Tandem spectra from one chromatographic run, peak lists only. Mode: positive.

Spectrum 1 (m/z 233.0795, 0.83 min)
(94.0683, 0.070); (114.0543, 0.058); (132.1061, 0.048); (134.0651, 0.059); (151.0744, 0.047); (155.0716, 0.056); (168.1000, 0.050); (179.0715, 0.053); (180.1133, 0.064); (181.0952, 0.064); (185.0443, 0.051); (187.0222, 0.051); (187.0609, 0.052); (188.1182, 0.281); (188.9851, 0.082); (197.1278, 0.052); (199.1083, 0.051); (214.1153, 0.048); (215.1296, 0.091); (216.1730, 0.057); (217.1076, 0.164); (233.0771, 1.000)

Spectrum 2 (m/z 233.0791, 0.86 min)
(95.0478, 0.053); (115.0734, 0.044); (131.0711, 0.051); (139.0759, 0.056); (153.0910, 0.059); (175.1108, 0.043); (181.0861, 0.081); (182.1259, 0.044); (187.0759, 0.043); (188.1199, 0.085); (190.0542, 0.066); (193.0134, 0.049); (193.9960, 0.046); (195.9419, 0.051); (199.0995, 0.070); (203.0950, 0.050); (215.1266, 0.045); (216.9408, 0.045); (217.1064, 0.078); (217.1420, 0.091); (217.1851, 0.044); (233.0790, 1.000)

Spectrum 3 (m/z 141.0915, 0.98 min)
(82.0249, 0.114); (97.0644, 0.493); (106.9640, 0.152); (113.1011, 0.206); (123.0827, 0.102); (141.0924, 1.000)

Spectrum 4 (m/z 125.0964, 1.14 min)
(89.9393, 0.110); (107.0850, 0.307); (107.9537, 0.087); (125.0982, 1.000)

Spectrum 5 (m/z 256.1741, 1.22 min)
(100.1101, 0.080); (101.0602, 0.051); (105.0327, 0.100); (109.0666, 0.051); (123.0753, 0.079); (125.0303, 0.078); (125.0954, 0.054); (133.0884, 0.210); (139.0770, 0.051); (151.0963, 0.058); (152.1091, 0.050); (163.0758, 0.382); (164.0766, 0.091); (177.1135, 0.055); (181.1591, 0.050); (195.1368, 0.069); (209.9639, 0.072); (237.1583, 0.115); (239.1498, 1.000); (240.1599, 0.152); (241.1474, 0.056); (241.2186, 0.062)

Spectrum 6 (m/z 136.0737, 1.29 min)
(88.9301, 0.096); (119.0463, 0.057); (136.0748, 1.000)

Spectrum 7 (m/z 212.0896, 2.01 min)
(91.0609, 0.085); (105.0337, 0.516); (106.0264, 0.109); (106.0405, 0.057); (123.0779, 0.061); (134.0337, 0.081); (135.0943, 0.063); (149.0595, 1.000); (150.0635, 0.226); (151.0721, 0.087); (153.0906, 0.130); (155.0757, 0.084); (156.0798, 0.080); (166.0544, 0.073); (177.1107, 0.071); (182.0476, 0.098); (193.1619, 0.083); (195.0839, 0.093); (195.1017, 0.075); (195.1194, 0.084); (202.0440, 0.114); (212.0916, 0.957)

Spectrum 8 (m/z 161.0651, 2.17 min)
(86.1152, 0.042); (96.0543, 0.038); (97.0816, 0.038); (114.0895, 0.033); (115.0780, 0.031); (117.0366, 0.041); (117.9598, 0.026); (139.0525, 0.055); (143.0044, 0.028); (143.0704, 0.160); (145.0209, 0.043); (145.0869, 0.063); (148.0616, 0.046); (148.9734, 0.036); (161.0645, 1.000)

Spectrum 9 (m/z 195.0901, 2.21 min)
(101.0584, 0.015); (124.9922, 0.028); (133.0827, 0.008); (135.0870, 0.041); (138.0658, 0.125); (140.1630, 0.012); (141.0903, 0.019); (151.0375, 0.017); (153.0146, 0.014); (175.0709, 0.028); (176.9759, 0.034); (179.0321, 0.019); (179.1037, 0.012); (195.0887, 1.000)

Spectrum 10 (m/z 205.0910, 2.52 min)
(98.0676, 0.013); (99.0426, 0.013); (123.0782, 0.026); (125.1095, 0.011); (126.0431, 0.012); (127.1096, 0.011); (139.0507, 0.014); (141.0888, 0.013); (148.0469, 0.011); (149.0407, 0.013); (151.1144, 0.014); (159.1011, 0.026); (161.0650, 0.141); (174.0710, 0.042); (181.0410, 0.034); (183.0776, 0.276); (187.0956, 0.074); (187.1320, 0.015); (189.0459, 0.019); (190.1280, 0.012); (193.0625, 0.013); (205.0912, 1.000)

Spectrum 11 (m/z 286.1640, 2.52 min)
(95.0849, 0.051); (111.0836, 0.067); (121.0633, 0.051); (135.0826, 0.053); (142.0859, 0.047); (144.0646, 0.051); (163.0733, 0.079); (167.0707, 0.106); (168.0808, 0.076); (172.0600, 1.000); (173.0657, 0.088); (189.1235, 0.046); (195.1012, 0.063); (196.0770, 0.065); (213.1118, 0.564); (240.1584, 0.078); (249.1088, 0.056); (251.1317, 0.054); (267.1547, 0.047); (269.1338, 0.066); (284.1572, 0.065); (286.1642, 0.539)

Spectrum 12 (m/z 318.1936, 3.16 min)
(89.0610, 0.197); (99.0455, 0.062); (133.0849, 0.276); (147.0423, 0.087); (155.0975, 0.037); (165.0236, 0.059); (165.0542, 0.240); (167.0336, 1.000); (168.0356, 0.054); (177.1116, 0.139); (181.0516, 0.036); (183.1003, 0.040); (207.1345, 0.041); (228.0813, 0.037); (229.1452, 0.042); (245.1417, 0.110); (246.1484, 0.046); (256.1660, 0.040); (265.1674, 0.057); (283.1553, 0.363); (301.1617, 0.140); (318.1896, 0.040)

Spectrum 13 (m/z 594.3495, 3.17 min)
(145.0675, 0.161); (147.0472, 0.406); (165.0580, 0.085); (167.0688, 0.095); (173.0615, 0.101); (181.0470, 0.096); (189.0929, 0.090); (191.0730, 0.275); (205.0877, 0.096); (235.0993, 0.152); (265.1049, 0.100); (295.1638, 0.070); (307.1508, 0.274); (308.1516, 0.134); (309.1673, 0.274); (311.1814, 0.073); (401.1586, 0.091); (499.2499, 0.080); (541.3053, 0.526); (542.3081, 0.143); (592.3612, 0.073); (594.3512, 1.000)

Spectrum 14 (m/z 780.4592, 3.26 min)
(89.0605, 0.073); (99.0454, 0.108); (133.0866, 0.290); (137.0609, 0.075); (155.0695, 0.121); (177.1107, 0.228); (190.0633, 0.124); (265.1104, 0.094); (303.0870, 0.091); (339.1784, 0.081); (349.2007, 0.075); (368.2136, 0.083); (407.2029, 0.099); (409.2207, 0.089); (411.1949, 0.083); (423.2520, 0.073); (453.2753, 0.085); (467.2644, 0.103); (483.2501, 0.073); (763.4266, 0.208); (764.4388, 0.125); (780.4529, 1.000)

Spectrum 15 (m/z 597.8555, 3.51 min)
(113.0546, 0.148); (133.0867, 0.472); (151.0378, 1.000); (153.0522, 0.151); (169.0524, 0.371); (175.0938, 0.145); (177.1097, 0.214); (184.0732, 0.167); (189.0902, 0.141); (199.0946, 0.149); (239.1480, 0.156); (265.1440, 0.618); (267.1541, 0.194); (283.1801, 0.138); (284.1834, 0.131); (313.0938, 0.571); (327.2012, 0.145); (331.1774, 0.152); (589.3431, 0.158); (589.8411, 0.189); (595.3309, 0.355); (597.8520, 0.128)

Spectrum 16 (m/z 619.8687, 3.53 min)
(89.0591, 0.205); (113.0595, 0.146); (133.0857, 1.000); (177.1125, 0.349); (195.1224, 0.155); (221.1374, 0.149); (239.1496, 0.189); (243.1206, 0.100); (283.1753, 0.151); (287.1473, 0.220); (295.1515, 0.107); (305.1572, 0.216); (325.1087, 0.103); (351.1844, 0.135); (351.2116, 0.300); (419.2281, 0.155); (434.7574, 0.102); (437.2336, 0.116); (611.3538, 0.318); (611.8657, 0.118); (612.3560, 0.203); (619.8671, 0.293)

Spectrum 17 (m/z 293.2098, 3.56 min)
(95.0893, 0.455); (101.0591, 0.482); (109.0997, 0.923); (125.0598, 0.466); (137.0950, 0.381); (147.1159, 0.420); (151.0737, 0.607); (153.0933, 0.520); (159.1168, 0.591); (165.0941, 0.730); (167.1436, 0.766); (178.0806, 0.395); (211.1275, 0.700); (217.1625, 0.548); (233.1542, 0.665); (245.1134, 0.401); (246.1841, 0.804); (257.1965, 0.654); (275.2017, 1.000); (276.2020, 0.632); (277.1836, 0.671); (293.2054, 0.845)

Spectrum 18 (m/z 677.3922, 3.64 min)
(89.0610, 0.298); (111.0453, 0.115); (133.0857, 0.626); (137.0596, 0.110); (151.0384, 0.125); (177.1124, 0.409); (181.0498, 1.000); (182.0538, 0.381); (195.1189, 0.106); (283.1736, 0.213); (325.0940, 0.096); (327.2048, 0.146); (343.1038, 0.109); (344.1010, 0.102); (349.1927, 0.158); (351.1805, 0.121); (351.2182, 0.166); (363.1831, 0.105); (365.1329, 0.113); (365.1946, 0.116); (675.3843, 0.124); (677.3916, 0.485)

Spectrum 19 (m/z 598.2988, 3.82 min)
(89.0604, 0.022); (125.0021, 0.030); (133.0903, 0.024); (167.0736, 0.037); (173.0622, 0.029); (177.1163, 0.032); (184.0734, 1.000); (185.0761, 0.035); (283.1694, 0.043); (307.1728, 0.067); (308.1685, 0.025); (595.3456, 0.096); (596.3480, 0.070); (598.2985, 0.634)

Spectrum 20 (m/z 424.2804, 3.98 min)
(95.0563, 0.031); (110.0710, 0.030); (123.0435, 0.038); (133.0976, 0.025); (156.0822, 0.075); (165.1288, 0.030); (173.1304, 0.026); (177.0535, 0.030); (213.1090, 0.063); (217.1081, 0.044); (225.1107, 0.030); (231.1220, 0.042); (275.1251, 0.037); (352.2154, 0.025); (378.2737, 0.128); (379.2705, 0.083); (387.1980, 0.072); (388.2069, 0.034); (405.2240, 0.042); (407.3000, 0.035); (409.2132, 0.028); (424.2799, 1.000)

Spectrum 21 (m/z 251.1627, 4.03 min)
(85.0662, 0.031); (97.0954, 0.028); (101.0601, 0.042); (109.0993, 0.065); (117.0922, 0.023); (123.0428, 0.021); (128.0756, 0.022); (147.1199, 0.024); (151.1507, 0.022); (155.1059, 0.021); (165.1135, 0.022); (175.0829, 0.023); (189.0945, 0.028); (192.1868, 0.026); (207.1761, 0.023); (215.0405, 0.024); (215.1035, 0.034); (215.1435, 0.038); (221.0733, 0.022); (233.1551, 0.039); (233.1791, 0.024); (251.1615, 1.000)

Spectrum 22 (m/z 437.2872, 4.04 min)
(141.0882, 0.025); (167.0718, 0.052); (177.1124, 0.022); (194.1664, 0.028); (195.0647, 0.035); (225.1047, 0.034); (239.0899, 0.031); (245.1305, 0.024); (335.1778, 0.041); (377.2299, 0.031); (393.2318, 0.061); (417.2473, 0.039); (417.2761, 0.029); (418.2765, 0.023); (419.2007, 0.029); (419.2764, 0.083); (420.2820, 0.033); (421.2489, 0.022); (435.1890, 0.061); (435.2372, 0.428); (435.2685, 0.334); (437.2877, 1.000)

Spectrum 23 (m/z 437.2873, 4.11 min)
(95.0467, 0.014); (125.0936, 0.012); (155.1055, 0.025); (165.0878, 0.014); (167.0761, 0.012); (173.1205, 0.013); (207.1006, 0.012); (217.1446, 0.030); (223.1672, 0.012); (275.1530, 0.017); (276.1586, 0.014); (377.2316, 0.027); (392.2854, 0.015); (401.2538, 0.013); (417.2530, 0.039); (418.2432, 0.025); (419.2438, 0.022); (419.2785, 0.039); (420.2908, 0.017); (435.2356, 0.209); (435.2707, 0.169); (437.2869, 1.000)

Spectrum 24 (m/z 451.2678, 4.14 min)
(177.1104, 0.034); (191.1232, 0.033); (229.1931, 0.032); (246.1436, 0.036); (249.1154, 0.026); (251.1279, 0.061); (261.1191, 0.031); (293.1357, 0.024); (311.2186, 0.025); (333.1701, 0.034); (335.1830, 0.225); (336.1889, 0.102); (377.1961, 0.031); (393.2180, 0.064); (406.3064, 0.031); (415.2326, 0.042); (417.2432, 0.036); (431.2384, 0.025); (433.2632, 0.069); (434.2751, 0.034); (449.2484, 0.324); (451.2662, 1.000)

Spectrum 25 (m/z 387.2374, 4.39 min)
(123.1140, 0.336); (125.0969, 1.000); (147.0854, 0.406); (165.0902, 0.372); (167.1071, 0.364); (175.0698, 0.344); (181.0832, 0.320); (183.1015, 0.320); (189.1125, 0.466); (191.0741, 0.398); (225.1119, 0.328); (229.1560, 0.536); (270.1615, 0.404); (275.1987, 0.706); (295.2029, 0.348); (305.1737, 0.380); (353.2321, 0.498); (354.2361, 0.416); (368.2444, 0.508); (369.2086, 0.430); (369.2572, 0.424); (385.2471, 0.586)

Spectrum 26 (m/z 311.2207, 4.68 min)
(101.0641, 0.581); (111.0833, 0.316); (117.0869, 0.377); (121.0984, 0.382); (125.0956, 0.707); (147.1198, 0.309); (151.0753, 0.389); (165.1261, 0.464); (171.1037, 0.396); (185.1121, 0.330); (191.1413, 0.438); (211.1671, 0.644); (231.1688, 0.330); (244.1166, 0.304); (249.1802, 0.508); (275.2020, 0.838); (277.1786, 0.349); (277.2198, 0.370); (277.2545, 0.347); (293.2139, 1.000); (295.2293, 0.646); (309.2458, 0.309)

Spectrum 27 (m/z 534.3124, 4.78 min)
(125.0991, 0.212); (145.0692, 0.233); (147.0481, 0.407); (174.1378, 0.178); (183.1068, 0.200); (189.1288, 0.198); (191.1051, 0.207); (225.1130, 0.191); (240.2325, 0.487); (327.1801, 0.240); (335.1825, 0.203); (357.2378, 0.198); (409.2227, 0.495); (417.2238, 0.243); (419.2424, 0.298); (497.2761, 0.255); (517.3032, 0.236); (519.2396, 0.188); (531.2975, 0.549); (531.3757, 0.228); (532.3049, 0.267); (534.3125, 1.000)

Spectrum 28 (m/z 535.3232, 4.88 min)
(125.0957, 0.051); (153.0901, 0.038); (167.0644, 0.037); (184.0732, 0.811); (185.0755, 0.044); (235.1283, 0.040); (293.1366, 0.040); (309.1646, 0.054); (335.1840, 0.075); (359.2158, 0.045); (367.1797, 0.037); (393.2247, 0.077); (417.2481, 0.042); (419.2404, 0.193); (420.2528, 0.059); (477.2781, 0.090); (478.2892, 0.038); (501.2750, 0.038); (518.3256, 0.238); (519.3300, 0.095); (533.3045, 0.363); (535.3219, 1.000)

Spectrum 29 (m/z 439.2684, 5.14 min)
(99.0818, 0.230); (107.0876, 0.232); (113.0973, 0.301); (123.0815, 0.291); (137.0951, 0.245); (189.1296, 0.514); (191.0335, 0.247); (193.0783, 0.373); (195.1353, 0.397); (270.2841, 0.349); (276.1996, 0.250); (288.1339, 0.265); (289.1100, 0.323); (320.2912, 0.440); (405.2627, 0.333); (421.2276, 0.235); (423.2637, 0.316); (423.3439, 0.387); (437.2226, 0.635); (437.2571, 0.447); (437.2866, 0.622); (439.2720, 1.000)

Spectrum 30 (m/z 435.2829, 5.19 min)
(95.0869, 0.086); (121.0427, 0.044); (139.0506, 0.172); (143.0685, 0.048); (153.0957, 0.062); (155.1478, 0.057); (164.1235, 0.034); (174.1315, 0.037); (177.1785, 0.039); (197.1333, 0.038); (209.0872, 0.033); (209.1362, 0.036); (245.1357, 0.044); (267.1611, 0.036); (298.1420, 0.040); (351.1927, 0.037); (418.2743, 0.033); (419.2673, 0.053); (427.2105, 0.042); (433.2545, 0.446); (433.2958, 0.095); (435.2823, 1.000)

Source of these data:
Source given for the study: Homo sapiens
Instrument: maXis
Preparation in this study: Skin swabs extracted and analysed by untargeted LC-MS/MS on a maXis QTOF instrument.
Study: Skin psoriasis molecular cartography study - full data - Subject 1-22
Keywords: Skin, Psoriasis
